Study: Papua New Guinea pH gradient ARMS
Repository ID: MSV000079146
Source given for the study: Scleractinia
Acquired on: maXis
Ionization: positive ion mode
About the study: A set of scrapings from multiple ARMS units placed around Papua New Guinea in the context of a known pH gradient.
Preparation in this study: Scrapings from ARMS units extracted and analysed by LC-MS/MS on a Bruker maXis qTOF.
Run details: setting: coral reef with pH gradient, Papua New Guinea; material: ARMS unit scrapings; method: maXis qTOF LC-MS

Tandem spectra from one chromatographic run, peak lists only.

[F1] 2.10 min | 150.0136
'99.976' '19', '104.006' '19', '107.005' '27', '108.082' '27', '111.009' '29',
'116.931' '24', '120.078' '20', '120.941' '18', '128.016' '33', '132.001' '26',
'134.093' '20', '135.105' '100', '136.109' '53', '136.154' '23'

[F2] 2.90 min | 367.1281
'116.049' '18', '119.005' '23', '133.021' '19', '139.089' '21', '145.017' '34',
'166.080' '20', '170.084' '19', '189.042' '100', '190.049' '19', '207.049' '43',
'217.931' '25', '221.983' '18', '224.937' '19', '227.056' '20', '231.060' '23',
'233.071' '85', '234.898' '18', '251.078' '79', '252.129' '18', '261.219' '21',
'275.085' '19', '277.094' '50', '278.095' '20', '288.751' '21', '321.119' '32',
'347.158' '29', '349.183' '21', '355.223' '18'

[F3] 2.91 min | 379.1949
'101.952' '13', '152.062' '11', '180.938' '14', '201.045' '10', '205.109' '14',
'215.064' '12', '224.893' '12', '232.155' '7', '238.072' '9', '241.076' '8',
'244.160' '15', '244.919' '8', '249.139' '11', '250.933' '11', '277.139' '8',
'278.884' '11', '282.158' '7', '286.116' '8', '287.896' '9', '293.185' '11',
'293.833' '9', '311.198' '11', '313.206' '11', '329.198' '10', '361.212' '17',
'362.412' '8', '376.971' '8', '379.195' '100'

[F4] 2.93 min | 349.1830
'101.946' '7', '102.032' '6', '110.069' '8', '112.078' '7', '112.095' '10',
'126.056' '10', '129.061' '7', '130.049' '6', '143.045' '8', '144.092' '11',
'160.052' '8', '175.914' '6', '177.045' '7', '188.938' '6', '212.065' '10',
'213.081' '10', '233.041' '5', '235.139' '5', '242.127' '7', '243.091' '5',
'252.894' '8', '254.911' '5', '273.115' '6', '274.030' '9', '281.062' '6',
'284.123' '7', '333.927' '9', '349.179' '100'

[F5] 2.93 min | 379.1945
'63.017' '7', '107.968' '7', '120.082' '10', '135.115' '9', '136.075' '8',
'147.075' '8', '160.919' '7', '201.935' '8', '210.073' '10', '211.098' '10',
'218.916' '8', '224.934' '7', '225.923' '8', '231.089' '8', '257.932' '8',
'281.924' '9', '287.164' '9', '294.901' '11', '297.889' '6', '313.205' '8',
'316.954' '11', '318.149' '7', '332.888' '7', '349.224' '8', '352.026' '10',
'354.072' '7', '362.161' '7', '379.192' '100'

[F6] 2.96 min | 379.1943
'98.063' '17', '111.042' '16', '116.071' '17', '120.079' '19', '121.101' '16',
'131.000' '16', '138.093' '19', '141.103' '16', '149.058' '15', '156.061' '18',
'185.930' '16', '217.083' '14', '223.924' '13', '233.066' '20', '254.124' '15',
'267.950' '15', '272.928' '16', '281.002' '16', '283.906' '20', '291.022' '14',
'301.919' '16', '309.169' '16', '317.206' '18', '317.894' '14', '325.045' '17',
'331.219' '15', '370.780' '15', '379.194' '100'

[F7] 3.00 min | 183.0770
'65.917' '20', '97.968' '33', '98.958' '17', '99.974' '16', '100.934' '13',
'101.950' '100', '108.924' '7', '110.086' '13', '113.029' '21', '116.969' '54',
'125.989' '21', '126.968' '21', '127.976' '11', '137.974' '8', '145.016' '14',
'148.054' '18', '152.952' '27', '154.903' '14', '156.965' '11', '159.036' '16',
'162.999' '23', '163.925' '9', '168.038' '15', '174.897' '14', '174.965' '21',
'175.026' '16', '176.916' '9', '176.977' '27'

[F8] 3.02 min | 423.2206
'120.086' '9', '127.090' '8', '164.073' '12', '187.148' '9', '196.916' '12',
'198.071' '9', '199.893' '10', '224.055' '11', '224.899' '8', '239.068' '8',
'240.106' '13', '251.109' '9', '264.902' '10', '267.946' '15', '294.997' '12',
'300.171' '13', '302.908' '9', '315.860' '11', '318.152' '11', '320.104' '7',
'334.094' '10', '339.214' '11', '342.934' '10', '350.870' '7', '351.052' '8',
'353.881' '8', '405.130' '10', '423.217' '100'

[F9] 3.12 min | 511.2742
'140.139' '12', '157.027' '10', '158.961' '7', '169.094' '11', '195.077' '9',
'250.930' '8', '260.059' '12', '269.858' '8', '273.888' '8', '300.192' '11',
'319.873' '10', '320.115' '9', '325.184' '11', '330.174' '8', '332.997' '12',
'343.988' '11', '375.844' '9', '376.971' '9', '378.031' '13', '382.069' '9',
'383.350' '10', '391.073' '12', '398.380' '11', '421.079' '16', '451.085' '8',
'454.290' '8', '463.276' '9', '511.271' '100'

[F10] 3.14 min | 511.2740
'127.043' '9', '179.911' '8', '183.116' '14', '247.082' '9', '259.097' '7',
'263.098' '9', '267.060' '9', '273.092' '9', '286.140' '7', '297.100' '8',
'302.095' '7', '304.983' '8', '325.241' '8', '335.883' '7', '347.849' '12',
'349.131' '8', '352.814' '9', '358.953' '7', '363.094' '8', '375.011' '8',
'395.417' '7', '396.408' '9', '403.341' '8', '420.801' '8', '468.228' '9',
'507.237' '7', '509.180' '9', '511.274' '100'

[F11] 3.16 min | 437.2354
'120.080' '5', '122.070' '7', '129.100' '7', '154.074' '9', '173.083' '6',
'173.998' '6', '183.108' '8', '233.081' '6', '241.085' '8', '249.941' '6',
'255.086' '6', '265.146' '8', '283.111' '7', '285.349' '6', '290.845' '6',
'298.883' '7', '301.964' '7', '313.206' '8', '318.206' '13', '323.826' '7',
'325.210' '6', '327.179' '7', '337.154' '6', '337.911' '8', '353.170' '7',
'412.155' '7', '426.208' '7', '437.236' '100'

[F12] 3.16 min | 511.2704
'153.139' '51', '187.107' '72', '199.182' '77', '200.107' '68', '232.101' '100',
'249.111' '65', '250.946' '55', '254.889' '46', '263.092' '79', '272.146' '83',
'282.887' '50', '283.098' '50', '293.206' '54', '314.154' '51', '317.202' '54',
'320.151' '47', '321.042' '58', '336.135' '53', '340.859' '67', '346.081' '76',
'357.014' '60', '359.255' '61', '367.129' '51', '396.405' '63', '397.464' '64',
'457.235' '78', '469.082' '64', '493.235' '50'

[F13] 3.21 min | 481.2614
'120.080' '8', '129.106' '11', '154.996' '8', '169.097' '7', '172.144' '8',
'205.092' '6', '215.058' '10', '219.151' '9', '236.056' '9', '245.084' '10',
'246.132' '7', '254.867' '9', '274.917' '8', '282.064' '10', '302.022' '9',
'306.884' '6', '319.866' '9', '341.159' '6', '395.909' '6', '397.165' '8',
'411.221' '6', '416.184' '6', '419.202' '6', '426.819' '8', '447.116' '9',
'462.848' '6', '479.222' '6', '481.264' '100'

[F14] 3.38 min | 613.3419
'130.033' '13', '157.055' '14', '169.100' '15', '184.146' '18', '233.127' '17',
'261.127' '16', '283.169' '12', '287.030' '21', '300.092' '13', '302.130' '13',
'310.147' '23', '332.932' '13', '356.222' '14', '363.911' '12', '376.159' '12',
'402.887' '14', '426.138' '14', '447.197' '12', '448.199' '13', '475.206' '12',
'475.988' '14', '493.925' '14', '524.825' '12', '534.287' '14', '538.093' '13',
'609.600' '13', '611.228' '13', '613.341' '100'

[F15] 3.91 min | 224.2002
'96.080' '13', '97.945' '9', '101.950' '66', '113.103' '15', '118.914' '14',
'119.959' '24', '126.969' '14', '132.010' '14', '134.972' '12', '135.053' '8',
'138.123' '12', '140.966' '13', '142.973' '20', '143.997' '10', '145.021' '9',
'154.143' '17', '155.982' '13', '167.857' '10', '180.954' '8', '182.901' '9',
'184.008' '13', '196.104' '10', '202.966' '11', '208.199' '13', '210.173' '14',
'218.128' '14', '222.179' '8', '224.202' '100'

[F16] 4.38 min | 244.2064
'97.986' '7', '101.945' '17', '116.927' '7', '120.080' '13', '126.130' '16',
'152.949' '14', '157.082' '13', '172.112' '17', '173.030' '14', '173.118' '14',
'178.997' '9', '182.857' '8', '189.143' '13', '192.934' '10', '201.138' '14',
'202.043' '15', '226.163' '8', '226.223' '12', '228.166' '14', '229.190' '12',
'244.205' '100'

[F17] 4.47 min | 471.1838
'168.105' '17', '178.889' '13', '195.067' '27', '197.070' '19', '213.076' '13',
'248.920' '12', '275.126' '15', '281.102' '100', '281.153' '14', '282.103' '15',
'283.102' '18', '283.927' '13', '292.873' '17', '299.110' '84', '299.177' '13',
'322.903' '21', '333.656' '14', '337.195' '18', '348.883' '15', '351.024' '16',
'358.220' '15', '367.133' '26', '368.138' '16', '372.231' '12', '385.145' '25',
'385.885' '20', '386.164' '12', '471.185' '60'

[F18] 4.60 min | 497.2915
'97.063' '80', '135.000' '95', '143.086' '88', '151.109' '70', '188.116' '73',
'197.137' '59', '207.136' '83', '209.120' '67', '233.097' '86', '236.157' '58',
'237.122' '56', '273.171' '76', '297.186' '56', '298.172' '64', '323.182' '65',
'337.893' '95', '354.226' '86', '382.269' '74', '386.241' '59', '397.318' '68',
'401.306' '58', '420.847' '73', '422.183' '82', '446.806' '80', '450.334' '100',
'470.321' '58', '478.324' '82', '479.329' '74'

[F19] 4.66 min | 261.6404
'105.066' '63', '106.078' '71', '122.077' '74', '126.023' '68', '140.010' '71',
'148.995' '67', '149.131' '62', '162.012' '62', '176.099' '83', '191.095' '75',
'195.110' '58', '197.109' '62', '200.161' '64', '208.102' '96', '212.092' '63',
'222.135' '68', '225.161' '58', '231.138' '71', '235.094' '64', '235.124' '81',
'238.140' '61', '244.130' '80', '253.135' '100', '255.055' '75', '255.220' '62'

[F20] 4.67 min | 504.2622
'173.080' '3', '178.894' '4', '186.131' '3', '189.133' '3', '225.120' '4',
'271.093' '5', '337.253' '3', '375.108' '3', '387.176' '3', '391.861' '4',
'411.133' '3', '417.196' '4', '421.137' '3', '429.885' '3', '442.261' '3',
'443.257' '3', '449.700' '4', '460.232' '4', '461.219' '5', '463.247' '5',
'470.256' '4', '486.202' '3', '486.248' '10', '487.249' '6', '494.956' '4',
'496.276' '7', '498.247' '4', '504.262' '100'

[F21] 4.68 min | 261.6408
'105.070' '67', '141.077' '70', '145.110' '68', '158.956' '75', '168.045' '65',
'175.141' '69', '179.067' '69', '187.124' '87', '191.111' '68', '199.072' '71',
'200.933' '68', '214.108' '70', '220.941' '63', '223.153' '63', '231.141' '84',
'235.106' '64', '242.066' '71', '243.061' '79', '244.128' '100', '246.151' '100'

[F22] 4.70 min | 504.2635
'140.142' '7', '144.961' '6', '157.102' '6', '241.868' '6', '251.195' '5',
'265.110' '5', '273.184' '5', '280.066' '8', '280.989' '5', '282.921' '7',
'289.147' '5', '307.194' '6', '331.851' '6', '348.080' '9', '379.003' '5',
'384.942' '6', '391.180' '7', '391.330' '6', '394.300' '5', '401.134' '9',
'410.226' '5', '420.993' '6', '427.297' '9', '450.219' '6', '486.237' '7',
'487.242' '6', '502.464' '7', '504.263' '100'

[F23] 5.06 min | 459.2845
'103.051' '5', '105.070' '6', '110.094' '6', '114.102' '5', '114.127' '100',
'114.155' '4', '115.985' '5', '131.049' '49', '131.069' '12', '132.047' '8',
'140.959' '4', '151.072' '5', '153.092' '4', '170.115' '13', '186.936' '6',
'212.051' '5', '226.831' '4', '269.255' '6', '293.104' '5', '300.159' '23',
'301.158' '13', '302.161' '8', '313.044' '5', '341.182' '5', '398.238' '4',
'411.045' '5', '422.212' '5', '457.376' '4'

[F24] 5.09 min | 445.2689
'100.111' '100', '101.116' '33', '103.056' '17', '104.057' '21', '131.047' '47',
'136.919' '16', '170.116' '30', '171.125' '15', '196.079' '17', '206.160' '14',
'209.079' '13', '215.932' '12', '253.053' '12', '253.893' '14', '253.953' '15',
'259.126' '15', '274.142' '12', '300.159' '57', '301.154' '19', '302.157' '15',
'309.161' '13', '328.884' '13', '340.855' '14', '358.027' '14', '373.110' '21',
'407.228' '19', '429.159' '20', '443.295' '16'

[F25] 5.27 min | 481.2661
'99.107' '11', '104.107' '12', '114.129' '23', '115.135' '14', '131.047' '11',
'166.943' '12', '185.014' '10', '192.098' '10', '194.935' '9', '238.051' '9',
'240.897' '10', '251.164' '10', '264.877' '9', '300.137' '13', '300.924' '9',
'318.874' '10', '321.121' '12', '325.978' '10', '334.841' '11', '340.153' '100',
'341.154' '35', '342.155' '18', '343.200' '10', '381.200' '12', '402.791' '13',
'405.207' '11', '419.293' '11', '462.212' '11'

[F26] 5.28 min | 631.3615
'172.066' '19', '173.077' '100', '174.087' '13', '186.898' '11', '200.953' '14',
'277.086' '12', '279.088' '8', '288.924' '14', '291.892' '13', '298.983' '7',
'307.222' '9', '318.949' '11', '331.170' '16', '340.150' '23', '341.160' '12',
'362.939' '9', '363.133' '9', '379.275' '11', '415.885' '9', '428.858' '11',
'477.652' '7', '481.272' '13', '482.269' '10', '494.846' '8', '530.232' '12',
'536.885' '7', '555.278' '11', '629.848' '13'

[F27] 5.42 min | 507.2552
'95.082' '20', '107.964' '8', '154.086' '17', '158.966' '20', '183.092' '20',
'207.055' '22', '249.036' '11', '280.972' '8', '288.025' '20', '295.169' '22',
'308.064' '14', '309.200' '13', '326.999' '16', '327.039' '19', '327.222' '17',
'338.196' '13', '344.846' '21', '355.891' '13', '389.179' '17', '391.440' '19',
'393.253' '16', '395.114' '13', '395.906' '10', '423.177' '14', '427.149' '13',
'441.817' '10', '505.371' '11', '507.258' '100'

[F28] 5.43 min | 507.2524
'107.962' '7', '135.000' '9', '142.161' '7', '176.797' '10', '188.911' '9',
'197.922' '7', '215.110' '7', '262.153' '5', '288.910' '7', '302.926' '7',
'319.240' '7', '337.201' '7', '342.912' '9', '352.927' '4', '364.825' '7',
'382.350' '11', '386.858' '8', '388.990' '5', '400.915' '11', '407.039' '8',
'416.168' '4', '421.140' '4', '422.808' '9', '447.272' '5', '469.323' '7',
'486.816' '5', '505.254' '7', '507.253' '100'

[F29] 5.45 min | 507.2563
'107.964' '2', '135.118' '2', '158.961' '2', '185.017' '2', '185.043' '2',
'208.108' '2', '221.027' '2', '223.023' '2', '223.088' '2', '259.074' '3',
'263.160' '2', '275.195' '2', '294.878' '2', '303.061' '2', '303.106' '2',
'329.014' '2', '345.101' '2', '345.198' '3', '351.049' '2', '377.181' '3',
'382.857' '2', '390.830' '2', '395.130' '2', '450.216' '2', '456.819' '2',
'505.290' '2', '505.353' '2', '507.255' '100'

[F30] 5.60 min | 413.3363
'99.041' '15', '109.098' '14', '113.071' '21', '115.086' '100', '116.068' '14',
'117.074' '12', '119.083' '15', '131.079' '17', '133.100' '16', '153.048' '17',
'158.084' '14', '159.087' '15', '163.149' '12', '170.082' '18', '175.076' '12',
'176.149' '15', '189.089' '13', '193.014' '16', '198.963' '15', '245.228' '15',
'263.024' '15', '273.105' '12', '287.117' '14', '296.898' '12', '339.204' '12',
'359.259' '13', '359.305' '13', '396.314' '13'
